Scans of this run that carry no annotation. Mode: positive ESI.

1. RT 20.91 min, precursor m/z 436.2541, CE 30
88.1121/37, 127.1224/17,
149.0229/100, 328.1971/16

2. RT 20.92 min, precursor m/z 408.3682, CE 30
51.9986/66, 85.7664/67,
86.7271/59, 133.6094/57,
144.6558/64, 158.8191/57,
181.6974/56, 195.1232/100

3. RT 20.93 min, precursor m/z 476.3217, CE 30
81.0522/21, 88.1118/100,
102.1276/66, 264.0028/26

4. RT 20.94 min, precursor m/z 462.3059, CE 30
88.1119/100, 102.1278/46,
300.2740/18, 381.9786/18

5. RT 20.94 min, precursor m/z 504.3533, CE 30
88.1119/100, 102.1278/56,
369.1569/17, 445.9680/18

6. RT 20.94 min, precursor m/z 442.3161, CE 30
88.1119/100, 102.1273/39,
233.0548/41, 430.9205/39

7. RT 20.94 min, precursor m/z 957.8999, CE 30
102.1275/100, 155.1324/7,
216.9899/8, 380.7199/7,
678.4656/7

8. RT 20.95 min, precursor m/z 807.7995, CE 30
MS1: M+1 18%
88.1120/100, 89.1150/16,
362.6706/12, 523.4744/57,
535.4705/62, 563.5038/63

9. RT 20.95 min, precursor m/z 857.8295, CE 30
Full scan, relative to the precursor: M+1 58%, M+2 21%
109.1007/100, 119.0495/46,
121.1012/54, 135.1165/84,
215.2057/50, 570.5644/58,
575.5129/55

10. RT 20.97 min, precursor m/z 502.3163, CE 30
88.1119/100, 102.1276/36,
131.8942/12, 141.0326/10

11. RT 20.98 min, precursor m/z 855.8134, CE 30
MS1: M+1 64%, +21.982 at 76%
92.2241/100, 112.6415/85,
141.4220/73, 146.0385/88,
548.3049/88

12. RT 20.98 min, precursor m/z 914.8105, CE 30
102.1275/100, 103.1308/8,
107.0853/3, 109.1008/4,
121.1008/4, 135.1163/4,
600.5104/5, 601.5132/5,
614.5209/4, 615.5255/4,
617.5409/4, 618.5513/6,
619.5593/4

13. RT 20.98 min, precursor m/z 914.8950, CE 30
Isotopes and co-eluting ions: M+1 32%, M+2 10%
102.1275/100, 103.1311/21,
109.1016/4, 121.1010/3,
601.5093/4, 614.5269/3,
616.5316/4, 618.5493/3,
619.5554/4

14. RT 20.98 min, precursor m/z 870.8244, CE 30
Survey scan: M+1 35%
152.7363/97, 217.9651/98,
383.5630/98, 387.6249/100

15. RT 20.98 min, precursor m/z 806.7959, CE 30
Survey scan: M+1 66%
88.1122/100, 113.1528/27,
414.3143/29, 500.5533/37

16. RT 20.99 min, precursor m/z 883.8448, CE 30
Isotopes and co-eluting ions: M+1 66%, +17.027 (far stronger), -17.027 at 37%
95.0851/100, 97.1012/64,
108.0430/44, 109.1010/44,
121.1027/49, 289.2513/71,
601.5194/58

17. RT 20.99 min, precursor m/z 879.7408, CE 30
125.1496/4, 575.5052/6,
593.5413/5, 611.5018/6,
879.7404/100

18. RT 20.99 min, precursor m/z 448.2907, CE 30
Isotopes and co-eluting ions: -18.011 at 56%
55.1466/16, 74.9079/16,
88.1119/100, 97.6047/16,
176.4851/17, 258.0434/16

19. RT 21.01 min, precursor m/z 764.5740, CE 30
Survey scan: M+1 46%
102.1275/100, 117.2832/3

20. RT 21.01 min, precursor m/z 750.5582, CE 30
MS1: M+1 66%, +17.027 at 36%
88.1119/100

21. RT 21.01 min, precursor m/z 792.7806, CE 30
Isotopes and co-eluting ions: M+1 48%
88.1121/41, 102.1275/100,
110.9785/36, 240.0574/35,
448.5109/36, 520.3558/33,
735.6382/39

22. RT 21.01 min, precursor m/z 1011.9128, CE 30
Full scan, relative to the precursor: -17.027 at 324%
109.7507/98, 366.0601/100

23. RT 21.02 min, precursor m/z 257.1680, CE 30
51.0235/12, 102.9353/13,
126.0145/12, 201.0955/14,
257.1678/100

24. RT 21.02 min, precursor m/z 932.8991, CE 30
102.1275/100

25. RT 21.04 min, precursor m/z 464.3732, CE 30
74.0964/100, 88.1121/57,
102.1275/16, 453.4025/14

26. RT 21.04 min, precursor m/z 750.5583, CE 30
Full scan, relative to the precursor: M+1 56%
88.1119/100, 89.1152/15,
361.3642/6, 394.8228/7,
457.7216/6, 709.7983/7

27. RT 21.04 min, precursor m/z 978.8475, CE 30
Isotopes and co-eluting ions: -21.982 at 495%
180.1710/100, 210.1621/69,
245.9824/75, 256.2853/70,
293.2247/67, 311.7710/76

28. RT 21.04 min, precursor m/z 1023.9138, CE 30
147.4091/100, 254.2226/76,
293.6416/75

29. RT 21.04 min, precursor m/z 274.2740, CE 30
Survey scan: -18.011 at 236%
62.3886/14, 101.7699/14,
199.0142/13, 274.2732/100

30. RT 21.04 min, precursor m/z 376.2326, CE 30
88.1119/100, 117.8882/40,
177.3380/39, 237.9026/44

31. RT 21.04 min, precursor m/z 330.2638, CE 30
50.1057/53, 52.0095/57,
77.2579/52, 81.3297/46,
88.1121/100, 96.5105/58,
268.5435/52

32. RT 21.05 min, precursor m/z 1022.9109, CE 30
118.9883/72, 121.8705/89,
200.8371/100, 200.8598/99

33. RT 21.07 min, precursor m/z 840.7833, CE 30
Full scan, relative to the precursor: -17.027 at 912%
95.0858/100, 109.1015/80,
274.1322/46, 551.4934/61,
552.5113/52, 579.5244/50

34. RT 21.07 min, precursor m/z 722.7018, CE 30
81.4865/84, 117.7288/100,
152.6566/92, 155.5434/89,
164.5031/87, 176.8314/85,
201.4800/87, 241.8625/87

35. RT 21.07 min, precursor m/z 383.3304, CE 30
68.3790/15, 88.1119/19,
131.4935/17, 147.6184/14,
154.1646/15, 161.3529/15,
383.3295/100

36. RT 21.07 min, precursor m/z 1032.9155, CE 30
183.0156/100, 197.1464/81,
421.6777/91, 747.6585/92

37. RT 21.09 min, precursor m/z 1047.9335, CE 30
195.9938/87, 200.8197/87,
210.2470/100, 393.6584/85,
396.1082/87, 555.2624/86,
764.5398/95

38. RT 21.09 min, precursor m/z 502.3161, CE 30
80.2128/12, 88.1120/100,
95.4122/11, 100.2198/11,
102.1272/26, 386.3534/13

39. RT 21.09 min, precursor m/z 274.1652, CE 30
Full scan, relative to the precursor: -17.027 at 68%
261.2863/100

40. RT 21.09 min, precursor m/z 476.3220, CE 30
88.1119/100, 102.1279/83,
172.9662/29, 352.0335/31

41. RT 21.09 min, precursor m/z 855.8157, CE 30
124.5428/100, 141.5051/98,
182.8701/95, 254.4527/98,
386.3445/98

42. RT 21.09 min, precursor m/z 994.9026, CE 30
142.2042/100, 157.3497/85,
360.2842/83, 546.1522/93

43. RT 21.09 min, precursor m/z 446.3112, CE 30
60.2675/21, 68.8592/16,
88.1121/100, 91.4625/17,
102.1276/40, 114.6481/19,
130.3493/18, 180.4522/21,
282.4922/18, 318.0807/17,
390.5805/20

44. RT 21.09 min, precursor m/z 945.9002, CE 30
102.1275/100

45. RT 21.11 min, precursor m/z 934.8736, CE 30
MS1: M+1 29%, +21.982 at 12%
99.8599/4, 102.1276/100,
103.1311/12, 132.0503/3,
287.2378/4, 335.2605/4,
483.4993/4, 497.2866/4

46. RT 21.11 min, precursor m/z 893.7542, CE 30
102.1279/100, 267.7250/41,
291.2201/40, 590.5322/43,
595.2492/54, 612.5191/44,
625.5210/40, 626.5187/49,
893.7632/91

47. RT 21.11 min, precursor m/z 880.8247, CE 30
95.0850/58, 109.1012/53,
231.8979/51, 579.5292/70,
580.5303/100, 581.5352/67,
593.5425/47

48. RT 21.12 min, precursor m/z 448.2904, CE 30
50.0391/18, 67.9603/19,
88.1119/100, 102.1276/28

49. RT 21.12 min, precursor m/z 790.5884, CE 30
89.0594/92, 133.0861/100,
187.0261/51, 290.3360/52

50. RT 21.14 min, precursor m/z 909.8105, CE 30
102.1276/100, 255.2399/17,
492.1237/16, 493.8439/16

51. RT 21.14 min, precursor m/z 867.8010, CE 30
95.0851/64, 135.1162/31,
229.8406/33, 549.4843/39,
575.5070/41, 577.5139/86,
578.5187/49, 579.5219/43,
597.4932/57, 599.4993/100,
603.5370/42

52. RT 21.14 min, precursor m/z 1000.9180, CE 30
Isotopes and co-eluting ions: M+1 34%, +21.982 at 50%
121.0429/77, 161.1571/84,
336.5519/100, 537.2884/87

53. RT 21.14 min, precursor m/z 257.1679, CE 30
50.0417/10, 136.0738/11,
197.8393/10, 257.1677/100

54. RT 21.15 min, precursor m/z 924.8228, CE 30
102.1279/100, 111.0449/45,
885.4828/43

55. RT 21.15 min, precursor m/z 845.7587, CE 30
95.0856/83, 97.1008/51,
109.1012/47, 135.1164/36,
137.1326/34, 204.9285/34,
234.8573/32, 274.2958/30,
276.1875/30, 405.6848/31,
466.8714/32, 549.4899/45,
575.5063/73, 577.5220/100,
739.0798/34, 845.7510/50

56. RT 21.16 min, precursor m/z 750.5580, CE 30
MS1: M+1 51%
88.1119/100, 133.9306/3,
748.9492/3

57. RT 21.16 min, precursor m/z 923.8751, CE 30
102.1272/100, 289.2558/20,
476.1558/25

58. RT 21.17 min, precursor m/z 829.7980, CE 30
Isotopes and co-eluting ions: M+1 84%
376.8435/17, 523.4713/48,
570.5478/100, 613.3766/20

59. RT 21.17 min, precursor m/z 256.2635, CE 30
99.0704/10, 194.0089/12,
256.2633/100

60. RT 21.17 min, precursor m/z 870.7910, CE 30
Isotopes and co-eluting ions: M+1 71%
95.0855/69, 97.1009/49,
109.1010/64, 111.1161/38,
135.1185/49, 325.2726/39,
489.3461/37, 575.5103/53,
603.5367/100, 622.4675/31

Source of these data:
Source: Caenorhabditis elegans
MS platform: Thermo Orbitrap ID-X Tribrid
Sample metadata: genotype: osm-8(dr170) mutant; medium: NGM plates with OP50, 51 mM NaCl; method: positive mode lipidomics, C18; material: whole worms (day 1 adults); time: day 1 adult; chromatography: Reversed phase; Thermo Accucore Vanquish C18+ UHPLC (100 x 2.1mm, 1.5um)
Study: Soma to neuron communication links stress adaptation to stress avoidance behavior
